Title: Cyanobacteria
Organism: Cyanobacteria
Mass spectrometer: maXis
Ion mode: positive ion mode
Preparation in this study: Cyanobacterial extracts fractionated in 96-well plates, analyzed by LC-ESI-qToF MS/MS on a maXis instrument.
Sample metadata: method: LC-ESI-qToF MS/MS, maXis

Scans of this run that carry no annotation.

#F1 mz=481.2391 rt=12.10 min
```text
mass=149.1347, height=47
mass=158.9713, height=36
mass=226.9428, height=46
mass=254.2921, height=41
mass=256.2953, height=42
mass=258.2711, height=43
mass=259.2923, height=43
mass=327.1972, height=39
mass=393.1956, height=33
mass=407.3207, height=35
mass=441.2926, height=100
mass=442.2966, height=37
mass=446.2933, height=36
mass=449.2368, height=40
mass=465.3905, height=45
mass=474.8137, height=48
mass=478.2804, height=35
mass=478.5764, height=35
mass=479.4170, height=36
```

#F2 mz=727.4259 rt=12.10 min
```text
mass=91.0129, height=29
mass=120.0888, height=62
mass=122.0981, height=29
mass=129.9905, height=31
mass=158.9638, height=67
mass=200.9652, height=34
mass=226.9550, height=56
mass=252.8819, height=33
mass=301.7341, height=42
mass=307.9150, height=29
mass=357.9107, height=36
mass=362.9241, height=41
mass=388.9022, height=31
mass=606.6454, height=33
mass=651.8571, height=35
mass=657.3695, height=46
mass=681.4723, height=36
mass=685.4425, height=75
mass=686.1584, height=28
mass=686.4352, height=100
mass=687.4414, height=65
mass=723.4717, height=28
```

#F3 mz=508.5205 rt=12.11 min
```text
mass=155.0675, height=29
mass=199.0992, height=33
mass=226.2491, height=27
mass=226.9471, height=28
mass=230.9216, height=27
mass=256.2636, height=100
mass=257.2679, height=25
mass=257.2934, height=35
mass=284.2916, height=43
mass=304.9748, height=36
mass=339.3745, height=24
mass=362.9203, height=23
mass=363.8117, height=28
mass=437.2424, height=34
mass=440.9451, height=27
mass=441.2502, height=27
mass=442.2930, height=33
mass=442.3503, height=31
mass=444.1183, height=27
mass=454.4991, height=26
mass=461.2697, height=23
mass=506.5124, height=44
```

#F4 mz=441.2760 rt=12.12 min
```text
mass=113.0565, height=28
mass=135.0030, height=45
mass=196.1649, height=39
mass=217.0831, height=44
mass=221.1185, height=29
mass=255.1184, height=29
mass=260.1235, height=35
mass=273.0615, height=36
mass=287.3134, height=33
mass=302.9977, height=39
mass=304.9754, height=27
mass=315.1194, height=32
mass=315.1582, height=29
mass=330.8472, height=30
mass=383.9622, height=30
mass=395.8763, height=33
mass=401.2676, height=36
mass=438.2372, height=98
mass=438.5080, height=92
mass=439.2380, height=70
mass=439.3364, height=27
mass=439.5069, height=100
```

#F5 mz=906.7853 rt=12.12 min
```text
mass=158.9653, height=19
mass=226.9510, height=100
mass=227.9541, height=8
mass=246.0401, height=11
mass=255.9391, height=9
mass=265.1415, height=9
mass=283.2624, height=8
mass=315.3278, height=8
mass=331.1405, height=10
mass=357.2679, height=9
mass=362.9307, height=49
mass=430.9091, height=16
mass=432.9178, height=8
mass=498.9065, height=23
mass=566.8958, height=8
mass=634.8831, height=19
mass=635.8761, height=11
mass=702.8676, height=17
mass=770.8500, height=18
mass=778.4989, height=8
mass=838.8479, height=14
mass=903.5566, height=18
```

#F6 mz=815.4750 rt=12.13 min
```text
mass=62.9298, height=35
mass=158.9670, height=52
mass=168.9931, height=28
mass=200.9715, height=37
mass=221.9745, height=29
mass=226.9514, height=82
mass=236.9883, height=29
mass=243.9494, height=29
mass=252.8824, height=31
mass=265.9734, height=40
mass=335.1942, height=28
mass=362.9273, height=54
mass=430.9117, height=41
mass=440.7412, height=33
mass=498.9105, height=32
mass=515.8898, height=42
mass=561.4573, height=33
mass=585.4445, height=37
mass=676.8814, height=50
mass=678.8917, height=29
mass=812.1815, height=33
mass=813.6497, height=100
```

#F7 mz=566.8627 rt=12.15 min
```text
mass=98.9851, height=9
mass=129.9884, height=10
mass=158.9622, height=48
mass=225.1761, height=10
mass=226.9537, height=75
mass=228.9544, height=11
mass=229.9552, height=9
mass=279.2293, height=15
mass=282.3134, height=14
mass=294.9399, height=14
mass=362.9268, height=100
mass=363.9337, height=14
mass=403.2549, height=11
mass=430.9138, height=54
mass=430.9958, height=11
mass=441.3009, height=10
mass=491.4034, height=12
mass=522.5605, height=16
mass=529.8593, height=10
mass=547.4588, height=10
mass=564.5647, height=12
mass=565.3600, height=20
```

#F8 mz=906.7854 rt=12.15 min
```text
mass=158.9620, height=21
mass=216.8513, height=7
mass=225.2119, height=8
mass=226.9517, height=100
mass=227.9517, height=10
mass=263.9567, height=7
mass=265.9579, height=11
mass=294.9390, height=20
mass=357.1548, height=7
mass=362.9295, height=36
mass=430.9113, height=16
mass=438.9588, height=7
mass=498.9000, height=9
mass=566.8920, height=13
mass=605.8943, height=10
mass=634.8752, height=26
mass=635.8823, height=10
mass=702.8645, height=38
mass=770.8481, height=36
mass=771.8705, height=7
mass=903.5799, height=30
mass=904.5667, height=25
```

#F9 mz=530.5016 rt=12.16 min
```text
mass=158.9666, height=29
mass=185.0877, height=11
mass=186.0474, height=9
mass=210.1088, height=8
mass=226.9518, height=100
mass=251.1983, height=8
mass=303.1014, height=8
mass=305.1599, height=8
mass=329.1335, height=10
mass=336.9487, height=13
mass=349.1780, height=9
mass=359.1924, height=9
mass=362.9321, height=8
mass=363.1757, height=7
mass=380.9769, height=8
mass=430.9116, height=7
mass=463.2685, height=9
mass=465.2378, height=10
mass=479.2390, height=11
mass=527.2908, height=11
mass=528.3124, height=9
mass=528.5514, height=14
```

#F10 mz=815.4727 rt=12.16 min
```text
mass=123.1052, height=26
mass=158.9716, height=29
mass=166.0823, height=28
mass=203.0642, height=27
mass=226.9498, height=83
mass=239.0697, height=29
mass=257.9261, height=30
mass=261.0131, height=33
mass=274.1503, height=34
mass=291.1878, height=47
mass=363.9337, height=28
mass=419.3940, height=32
mass=430.9107, height=100
mass=447.8989, height=26
mass=456.7723, height=33
mass=494.8026, height=31
mass=541.9520, height=28
mass=635.8492, height=29
mass=676.8676, height=39
mass=702.8652, height=27
mass=811.7442, height=33
mass=812.7002, height=44
```

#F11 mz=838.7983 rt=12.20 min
```text
mass=158.9637, height=28
mass=197.9715, height=8
mass=226.9501, height=100
mass=227.9538, height=9
mass=249.1828, height=8
mass=265.9607, height=9
mass=333.9404, height=7
mass=362.9275, height=30
mass=364.9290, height=8
mass=404.9103, height=8
mass=430.9104, height=31
mass=469.9352, height=8
mass=498.9039, height=8
mass=528.4016, height=8
mass=566.8837, height=28
mass=567.8967, height=10
mass=568.8916, height=11
mass=625.4322, height=7
mass=634.8788, height=20
mass=702.8618, height=35
mass=703.8684, height=9
mass=771.4922, height=18
```

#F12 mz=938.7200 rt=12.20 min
```text
mass=158.9623, height=16
mass=203.0605, height=10
mass=226.9511, height=100
mass=256.9608, height=10
mass=265.9575, height=10
mass=291.0005, height=11
mass=294.9416, height=11
mass=323.0555, height=10
mass=362.9208, height=14
mass=401.9337, height=13
mass=430.9125, height=35
mass=469.9294, height=12
mass=494.5685, height=10
mass=498.9126, height=16
mass=566.8829, height=19
mass=570.8679, height=10
mass=583.0423, height=10
mass=625.2205, height=13
mass=702.2320, height=11
mass=702.8579, height=17
mass=770.8843, height=17
mass=936.5370, height=12
```

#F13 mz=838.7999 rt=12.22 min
```text
mass=158.9636, height=20
mass=159.0010, height=6
mass=226.9487, height=100
mass=227.9539, height=7
mass=265.9591, height=13
mass=289.1634, height=6
mass=291.1919, height=8
mass=292.2068, height=7
mass=315.1814, height=8
mass=362.9281, height=41
mass=430.9106, height=13
mass=440.3632, height=6
mass=498.9091, height=15
mass=557.4066, height=6
mass=566.8915, height=38
mass=634.8744, height=8
mass=702.8671, height=22
mass=703.8640, height=8
mass=738.8738, height=7
mass=771.4835, height=17
mass=772.4868, height=9
mass=773.4782, height=6
```

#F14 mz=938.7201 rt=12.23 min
```text
mass=69.0366, height=10
mass=226.9505, height=100
mass=265.9619, height=17
mass=280.9688, height=9
mass=284.9858, height=9
mass=294.9397, height=24
mass=311.2884, height=18
mass=320.9379, height=10
mass=362.9238, height=33
mass=369.8939, height=15
mass=430.9044, height=20
mass=498.8923, height=13
mass=522.5967, height=12
mass=566.8894, height=10
mass=571.9238, height=9
mass=634.8797, height=22
mass=662.4999, height=9
mass=702.8474, height=10
mass=702.8817, height=10
mass=767.8047, height=11
mass=934.7279, height=9
mass=935.9451, height=9
```

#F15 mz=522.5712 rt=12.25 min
```text
mass=158.9663, height=60
mass=184.8889, height=94
mass=218.9219, height=56
mass=238.2547, height=59
mass=254.2883, height=47
mass=282.3221, height=59
mass=283.3194, height=56
mass=313.3231, height=54
mass=314.2925, height=57
mass=320.8602, height=83
mass=330.8428, height=48
mass=332.1798, height=57
mass=388.8472, height=52
mass=436.2397, height=57
mass=456.3094, height=85
mass=457.1544, height=62
mass=475.3384, height=47
mass=485.3026, height=52
mass=486.2777, height=58
mass=503.2977, height=48
mass=520.2507, height=75
mass=520.3643, height=100
```

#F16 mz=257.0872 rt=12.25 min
```text
mass=188.1458, height=75
mass=217.0649, height=92
mass=224.1377, height=90
mass=255.1927, height=100
```

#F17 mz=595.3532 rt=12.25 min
```text
mass=158.9646, height=96
mass=218.0717, height=27
mass=226.9488, height=82
mass=233.1343, height=34
mass=243.1140, height=27
mass=263.1906, height=33
mass=268.2914, height=27
mass=270.3116, height=33
mass=286.3083, height=30
mass=304.8357, height=28
mass=349.1923, height=29
mass=362.9201, height=41
mass=483.5345, height=28
mass=509.2807, height=49
mass=516.0064, height=32
mass=525.2873, height=100
mass=526.3000, height=27
mass=527.2735, height=27
mass=547.2588, height=27
mass=554.7941, height=29
mass=573.0870, height=29
mass=593.3377, height=45
```

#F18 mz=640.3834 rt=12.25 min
```text
mass=122.0958, height=32
mass=136.1097, height=40
mass=175.0662, height=29
mass=226.9505, height=38
mass=231.0818, height=36
mass=275.7106, height=32
mass=283.2581, height=32
mass=285.2688, height=35
mass=302.9762, height=31
mass=310.9218, height=33
mass=371.1580, height=54
mass=433.9194, height=32
mass=441.4841, height=32
mass=507.3008, height=32
mass=569.3152, height=100
mass=574.3597, height=32
mass=579.7376, height=47
mass=599.5346, height=34
mass=637.3093, height=35
mass=638.3798, height=33
mass=638.5624, height=33
mass=638.6815, height=30
```

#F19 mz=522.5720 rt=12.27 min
```text
mass=75.0245, height=86
mass=165.0145, height=64
mass=173.0735, height=60
mass=226.9501, height=60
mass=235.2693, height=59
mass=282.2821, height=90
mass=296.1226, height=66
mass=299.3021, height=70
mass=320.8654, height=73
mass=330.8382, height=100
mass=362.9280, height=61
mass=452.2239, height=61
mass=455.2632, height=89
mass=456.8612, height=83
mass=484.3403, height=66
mass=485.2824, height=76
mass=506.5350, height=61
mass=508.1800, height=74
mass=517.5946, height=60
mass=519.8245, height=64
mass=520.5355, height=97
mass=520.5676, height=89
```

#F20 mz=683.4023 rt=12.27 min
```text
mass=135.0046, height=49
mass=136.1075, height=41
mass=160.0975, height=53
mass=193.1577, height=42
mass=209.0443, height=60
mass=226.9514, height=65
mass=243.9371, height=42
mass=265.9583, height=72
mass=270.9796, height=44
mass=294.9389, height=59
mass=347.1280, height=59
mass=362.9166, height=45
mass=440.9410, height=42
mass=441.9445, height=47
mass=447.9008, height=41
mass=516.4996, height=45
mass=566.9110, height=49
mass=613.3405, height=100
mass=614.3486, height=66
mass=670.4497, height=51
mass=681.3590, height=44
mass=681.4131, height=71
```

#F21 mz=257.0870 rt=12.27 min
```text
mass=114.1167, height=59
mass=120.9902, height=64
mass=127.1475, height=59
mass=189.0915, height=100
mass=190.8964, height=51
mass=214.1198, height=71
mass=255.1630, height=39
mass=255.2006, height=51
```

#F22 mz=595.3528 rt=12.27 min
```text
mass=158.9622, height=33
mass=165.0145, height=39
mass=226.9540, height=86
mass=231.0940, height=34
mass=274.9150, height=33
mass=282.3154, height=48
mass=294.2421, height=33
mass=339.1180, height=39
mass=362.9236, height=100
mass=388.8506, height=64
mass=430.9149, height=35
mass=461.0369, height=38
mass=469.2279, height=43
mass=493.2893, height=33
mass=507.5880, height=35
mass=509.3112, height=40
mass=525.2900, height=52
mass=525.3518, height=36
mass=547.3327, height=42
mass=552.0698, height=33
mass=563.3629, height=36
mass=593.3630, height=66
```

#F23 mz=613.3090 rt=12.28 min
```text
mass=108.0808, height=55
mass=122.0976, height=52
mass=129.9905, height=49
mass=165.1653, height=54
mass=226.9497, height=80
mass=227.1331, height=56
mass=242.9312, height=54
mass=257.0736, height=51
mass=265.9648, height=47
mass=339.9797, height=56
mass=384.2463, height=42
mass=474.9341, height=100
mass=492.5454, height=42
mass=518.2694, height=51
mass=549.2540, height=44
mass=565.5709, height=52
mass=569.2778, height=49
mass=610.1864, height=55
mass=610.3962, height=61
mass=611.3208, height=71
mass=611.3630, height=92
mass=611.3979, height=77
```

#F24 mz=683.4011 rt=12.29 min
```text
mass=108.0889, height=35
mass=151.1417, height=28
mass=158.9665, height=90
mass=171.0403, height=32
mass=226.9514, height=100
mass=266.1565, height=48
mass=280.9733, height=30
mass=293.2090, height=28
mass=294.9392, height=41
mass=345.0034, height=29
mass=362.9295, height=32
mass=381.1401, height=31
mass=481.9525, height=29
mass=496.9784, height=41
mass=547.8422, height=34
mass=557.8883, height=28
mass=592.9084, height=33
mass=595.3039, height=34
mass=597.3790, height=28
mass=613.3388, height=72
mass=680.6108, height=29
mass=681.5549, height=38
```

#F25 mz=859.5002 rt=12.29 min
```text
mass=226.9512, height=100
mass=265.9557, height=14
mass=298.9135, height=14
mass=301.1747, height=12
mass=313.2743, height=13
mass=333.9418, height=12
mass=362.9320, height=17
mass=386.8765, height=13
mass=386.9665, height=12
mass=399.3044, height=13
mass=430.9129, height=21
mass=432.2428, height=12
mass=459.4770, height=14
mass=634.8862, height=13
mass=651.8704, height=14
mass=717.5206, height=12
mass=855.6917, height=14
mass=856.5769, height=15
mass=856.6409, height=13
mass=857.1949, height=21
mass=857.5222, height=14
mass=857.5751, height=13
```

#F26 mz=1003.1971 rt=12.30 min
```text
mass=135.0001, height=18
mass=158.9640, height=30
mass=223.0698, height=18
mass=226.9503, height=100
mass=266.9980, height=20
mass=302.9975, height=22
mass=355.0661, height=31
mass=356.0703, height=19
mass=359.0210, height=23
mass=362.9264, height=31
mass=371.1032, height=27
mass=430.0900, height=19
mass=494.5695, height=28
mass=495.5644, height=38
mass=498.9040, height=19
mass=522.6055, height=19
mass=553.1838, height=18
mass=553.4693, height=18
mass=566.8892, height=37
mass=838.8406, height=22
mass=866.5067, height=20
mass=967.6026, height=18
```

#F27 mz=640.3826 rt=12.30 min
```text
mass=122.0980, height=37
mass=136.1135, height=46
mass=158.9615, height=100
mass=226.9509, height=36
mass=227.0825, height=34
mass=243.9467, height=40
mass=261.1382, height=47
mass=283.2682, height=39
mass=286.0967, height=38
mass=303.9960, height=36
mass=311.2931, height=36
mass=329.1479, height=36
mass=372.9674, height=35
mass=430.9138, height=38
mass=469.9402, height=34
mass=520.5921, height=35
mass=569.3097, height=38
mass=617.4032, height=46
mass=636.4515, height=35
mass=637.3874, height=50
mass=637.5115, height=61
mass=638.4073, height=46
```

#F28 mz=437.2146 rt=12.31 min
```text
mass=129.9861, height=52
mass=200.9513, height=46
mass=214.2248, height=66
mass=214.2597, height=71
mass=217.0858, height=49
mass=232.9888, height=43
mass=233.0770, height=51
mass=277.7137, height=48
mass=293.1033, height=64
mass=300.9641, height=46
mass=301.1713, height=52
mass=302.1771, height=49
mass=320.8536, height=47
mass=321.8667, height=43
mass=434.2863, height=100
mass=434.3844, height=45
mass=434.9528, height=57
mass=435.1936, height=52
mass=435.2354, height=59
mass=435.2888, height=65
mass=435.3846, height=60
```

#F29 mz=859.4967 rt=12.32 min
```text
mass=148.0070, height=21
mass=158.9598, height=46
mass=226.9543, height=100
mass=256.9682, height=22
mass=289.2458, height=20
mass=362.9325, height=18
mass=388.8607, height=23
mass=430.9073, height=37
mass=441.2960, height=27
mass=466.8088, height=31
mass=472.9039, height=18
mass=495.5686, height=29
mass=556.8452, height=19
mass=564.5070, height=18
mass=583.9098, height=18
mass=651.8812, height=18
mass=719.8644, height=32
mass=838.8529, height=18
mass=839.8503, height=18
mass=856.5475, height=20
mass=856.6935, height=21
mass=857.6715, height=25
```

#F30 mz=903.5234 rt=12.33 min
```text
mass=158.9617, height=27
mass=226.9512, height=100
mass=227.9858, height=11
mass=304.9786, height=10
mass=357.9300, height=9
mass=359.8866, height=9
mass=362.9254, height=47
mass=494.5656, height=17
mass=498.8995, height=27
mass=521.4551, height=9
mass=525.8678, height=10
mass=566.8890, height=17
mass=597.8897, height=9
mass=634.8729, height=23
mass=647.3721, height=10
mass=702.8665, height=14
mass=703.8618, height=17
mass=770.8471, height=25
mass=838.8373, height=10
mass=839.8648, height=10
mass=855.4588, height=9
mass=873.3445, height=10
```

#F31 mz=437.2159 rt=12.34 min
```text
mass=157.0829, height=43
mass=165.0096, height=45
mass=184.8910, height=100
mass=187.1620, height=34
mass=232.9829, height=41
mass=252.8759, height=32
mass=278.0821, height=39
mass=300.9470, height=42
mass=301.9766, height=38
mass=313.0842, height=46
mass=315.1051, height=38
mass=320.8684, height=50
mass=349.1856, height=40
mass=370.2018, height=38
mass=371.1635, height=57
mass=381.8865, height=48
mass=434.2229, height=37
mass=434.2851, height=61
mass=434.7580, height=62
mass=435.3110, height=69
```

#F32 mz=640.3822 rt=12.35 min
```text
mass=131.1641, height=44
mass=158.9637, height=50
mass=197.9779, height=48
mass=199.0939, height=43
mass=200.9599, height=45
mass=226.9515, height=59
mass=232.9707, height=52
mass=243.9418, height=60
mass=255.2327, height=43
mass=270.3219, height=59
mass=284.2720, height=54
mass=294.9461, height=60
mass=296.3387, height=48
mass=396.3356, height=61
mass=482.4028, height=46
mass=501.9865, height=45
mass=569.3134, height=79
mass=627.5319, height=55
mass=637.3818, height=75
mass=637.5015, height=64
mass=638.4030, height=100
mass=638.6645, height=42
```

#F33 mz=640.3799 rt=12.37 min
```text
mass=120.0794, height=78
mass=189.0892, height=80
mass=226.9567, height=98
mass=242.9194, height=81
mass=272.1445, height=80
mass=294.9396, height=80
mass=311.2914, height=81
mass=313.1691, height=78
mass=316.7077, height=100
mass=368.9627, height=95
mass=401.9299, height=81
mass=430.9072, height=76
mass=432.9306, height=80
mass=433.1004, height=80
mass=469.9277, height=75
mass=506.9260, height=73
mass=556.8508, height=80
mass=569.3183, height=76
mass=603.3970, height=90
mass=637.4331, height=78
mass=637.5676, height=73
mass=637.9240, height=93
```

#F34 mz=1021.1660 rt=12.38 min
```text
mass=129.9791, height=19
mass=158.9644, height=38
mass=226.9464, height=47
mass=243.9463, height=28
mass=311.9297, height=20
mass=345.0176, height=18
mass=361.2351, height=21
mass=362.9221, height=18
mass=378.9033, height=29
mass=388.8472, height=17
mass=414.2133, height=16
mass=430.9118, height=17
mass=456.3421, height=17
mass=486.9318, height=19
mass=495.2490, height=17
mass=508.1035, height=22
mass=535.8348, height=17
mass=640.0502, height=17
mass=651.8752, height=17
mass=665.5836, height=19
mass=938.5551, height=17
mass=1019.2209, height=100
```

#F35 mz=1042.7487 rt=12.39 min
```text
mass=158.9631, height=17
mass=226.9510, height=100
mass=227.9660, height=11
mass=265.9646, height=13
mass=274.2520, height=8
mass=294.9394, height=13
mass=339.9868, height=7
mass=362.9274, height=25
mass=430.9143, height=32
mass=436.8676, height=9
mass=465.2444, height=8
mass=498.9071, height=11
mass=602.8184, height=7
mass=704.6087, height=9
mass=770.8563, height=12
mass=809.8268, height=7
mass=811.8393, height=8
mass=838.8329, height=9
mass=906.8298, height=32
mass=941.3005, height=8
mass=974.8218, height=14
mass=1008.8245, height=8
```

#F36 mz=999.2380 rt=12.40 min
```text
mass=158.9622, height=26
mass=209.0396, height=17
mass=223.0655, height=20
mass=226.9519, height=66
mass=266.9985, height=24
mass=281.0599, height=21
mass=286.0129, height=17
mass=309.0718, height=24
mass=341.0153, height=30
mass=355.0680, height=100
mass=356.0732, height=26
mass=357.0742, height=23
mass=359.0268, height=20
mass=360.0295, height=18
mass=371.1008, height=45
mass=372.1005, height=20
mass=429.0963, height=19
mass=445.1186, height=34
mass=494.5664, height=36
mass=503.1082, height=24
mass=508.5492, height=19
mass=963.2449, height=20
```

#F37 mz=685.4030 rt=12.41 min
```text
mass=158.9668, height=10
mass=197.9646, height=6
mass=221.0784, height=10
mass=226.9510, height=8
mass=299.0615, height=9
mass=359.0334, height=12
mass=361.0272, height=8
mass=362.9243, height=12
mass=379.9167, height=6
mass=394.0720, height=7
mass=419.2304, height=7
mass=421.9322, height=6
mass=429.0840, height=10
mass=430.0860, height=10
mass=432.9417, height=8
mass=637.6913, height=7
mass=674.8519, height=7
mass=681.3845, height=8
mass=681.6328, height=6
mass=682.6343, height=7
mass=683.4326, height=100
mass=683.5818, height=8
```

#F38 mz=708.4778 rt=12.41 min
```text
mass=226.9496, height=10
mass=383.1428, height=7
mass=430.9107, height=8
mass=439.2005, height=31
mass=440.2018, height=14
mass=495.2660, height=100
mass=496.2702, height=21
mass=497.2722, height=8
mass=498.2829, height=9
mass=551.3290, height=93
mass=552.3346, height=24
mass=553.3295, height=7
mass=607.3941, height=27
mass=608.3945, height=10
mass=609.3951, height=7
mass=663.4548, height=94
mass=664.4575, height=45
mass=665.4579, height=14
mass=666.4632, height=6
mass=704.5878, height=6
mass=705.1255, height=7
mass=705.6227, height=5
```

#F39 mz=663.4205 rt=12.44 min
```text
mass=157.0851, height=11
mass=158.9651, height=25
mass=197.9832, height=14
mass=226.9549, height=30
mass=312.2920, height=11
mass=352.9076, height=11
mass=359.0244, height=13
mass=362.9359, height=17
mass=383.1424, height=47
mass=430.9088, height=21
mass=439.2038, height=100
mass=440.2083, height=33
mass=460.9076, height=12
mass=494.5674, height=12
mass=495.2650, height=90
mass=496.2721, height=45
mass=524.8273, height=11
mass=551.3274, height=26
mass=607.3835, height=24
mass=645.0495, height=11
mass=648.7191, height=11
mass=661.5086, height=11
```

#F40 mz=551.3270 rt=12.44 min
```text
mass=144.0773, height=18
mass=173.1180, height=17
mass=199.1273, height=16
mass=209.0382, height=29
mass=226.9523, height=45
mass=265.9602, height=28
mass=270.3248, height=22
mass=325.0589, height=16
mass=349.1181, height=16
mass=430.4692, height=21
mass=463.2637, height=18
mass=481.2626, height=43
mass=482.2545, height=23
mass=487.0901, height=15
mass=504.4499, height=18
mass=508.5460, height=91
mass=509.5445, height=42
mass=532.0873, height=16
mass=546.9384, height=17
mass=548.5947, height=19
mass=549.3499, height=19
mass=549.4772, height=100
```

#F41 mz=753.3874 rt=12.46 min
```text
mass=94.0648, height=20
mass=94.0815, height=6
mass=95.0651, height=9
mass=145.0006, height=6
mass=158.9646, height=10
mass=226.9489, height=13
mass=255.1271, height=6
mass=337.1013, height=6
mass=360.9210, height=6
mass=419.2408, height=18
mass=419.7722, height=6
mass=430.9055, height=9
mass=449.8861, height=6
mass=573.5727, height=6
mass=574.3879, height=6
mass=683.4313, height=11
mass=685.4322, height=100
mass=686.4378, height=46
mass=687.4473, height=15
mass=688.4443, height=6
mass=711.3827, height=9
mass=738.7616, height=7
```

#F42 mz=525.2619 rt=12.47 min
```text
mass=158.9662, height=8
mass=184.8851, height=8
mass=184.9276, height=9
mass=226.9517, height=13
mass=227.1927, height=9
mass=252.9671, height=8
mass=261.1636, height=8
mass=265.9619, height=9
mass=271.1464, height=10
mass=316.1826, height=7
mass=317.2521, height=9
mass=320.8622, height=10
mass=323.8685, height=9
mass=330.8368, height=8
mass=353.0964, height=11
mass=380.4325, height=9
mass=455.3204, height=9
mass=456.3189, height=11
mass=483.3417, height=9
mass=522.3131, height=10
mass=522.5961, height=100
mass=523.5973, height=38
```

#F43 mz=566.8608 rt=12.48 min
```text
mass=90.9811, height=6
mass=139.1497, height=9
mass=158.9635, height=43
mass=226.9511, height=100
mass=230.9675, height=8
mass=243.1085, height=6
mass=268.3104, height=7
mass=294.9377, height=18
mass=296.3390, height=7
mass=298.3327, height=7
mass=362.9271, height=72
mass=430.9168, height=45
mass=431.0278, height=9
mass=431.9215, height=8
mass=432.9214, height=10
mass=495.2902, height=7
mass=497.3340, height=8
mass=532.8646, height=7
mass=563.8697, height=6
mass=564.3612, height=6
mass=564.6922, height=10
mass=565.3246, height=9
```

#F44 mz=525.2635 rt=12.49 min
```text
mass=184.8885, height=16
mass=200.1062, height=11
mass=210.1090, height=9
mass=221.9243, height=9
mass=226.9517, height=14
mass=227.0286, height=9
mass=228.9998, height=14
mass=248.8952, height=8
mass=256.9686, height=10
mass=257.0707, height=10
mass=266.9594, height=8
mass=270.3156, height=15
mass=320.8618, height=24
mass=323.9269, height=10
mass=386.9082, height=10
mass=388.8522, height=16
mass=481.3897, height=9
mass=498.8485, height=12
mass=522.3150, height=9
mass=522.5981, height=100
mass=523.5507, height=10
mass=523.6021, height=56
```

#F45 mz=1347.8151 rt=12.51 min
```text
mass=158.9666, height=9
mass=226.9497, height=26
mass=227.9619, height=8
mass=362.9301, height=11
mass=364.9444, height=8
mass=567.8946, height=10
mass=663.4612, height=7
mass=664.4149, height=8
mass=685.4363, height=100
mass=685.9303, height=7
mass=686.4396, height=61
mass=687.4419, height=47
mass=703.8656, height=7
mass=772.9395, height=7
mass=906.8427, height=8
mass=974.8268, height=7
mass=1005.9906, height=8
mass=1075.2870, height=9
mass=1266.7217, height=8
mass=1280.7986, height=7
mass=1304.0494, height=8
mass=1322.7067, height=7
```

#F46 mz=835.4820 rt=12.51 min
```text
mass=128.0806, height=5
mass=158.9612, height=10
mass=168.9853, height=5
mass=173.0779, height=100
mass=174.0800, height=9
mass=176.9754, height=5
mass=226.9516, height=87
mass=226.9984, height=7
mass=227.9525, height=7
mass=339.2174, height=7
mass=362.9301, height=22
mass=430.9129, height=17
mass=498.8976, height=15
mass=531.0512, height=6
mass=566.8902, height=18
mass=567.8950, height=6
mass=634.8726, height=14
mass=697.0556, height=5
mass=702.8673, height=20
mass=770.8441, height=7
mass=772.4821, height=6
mass=833.4156, height=5
```

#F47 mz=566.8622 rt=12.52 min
```text
mass=158.9561, height=49
mass=226.9401, height=100
mass=227.9427, height=5
mass=284.2747, height=7
mass=285.0940, height=4
mass=294.9234, height=31
mass=362.9086, height=80
mass=363.9079, height=5
mass=364.9196, height=5
mass=430.8933, height=56
mass=431.8906, height=6
mass=498.8812, height=9
mass=506.9227, height=4
mass=519.2007, height=5
mass=522.3251, height=5
mass=525.4679, height=4
mass=526.9835, height=5
mass=530.5251, height=5
mass=563.8790, height=4
mass=564.3260, height=5
mass=564.8009, height=5
mass=565.3151, height=14
```
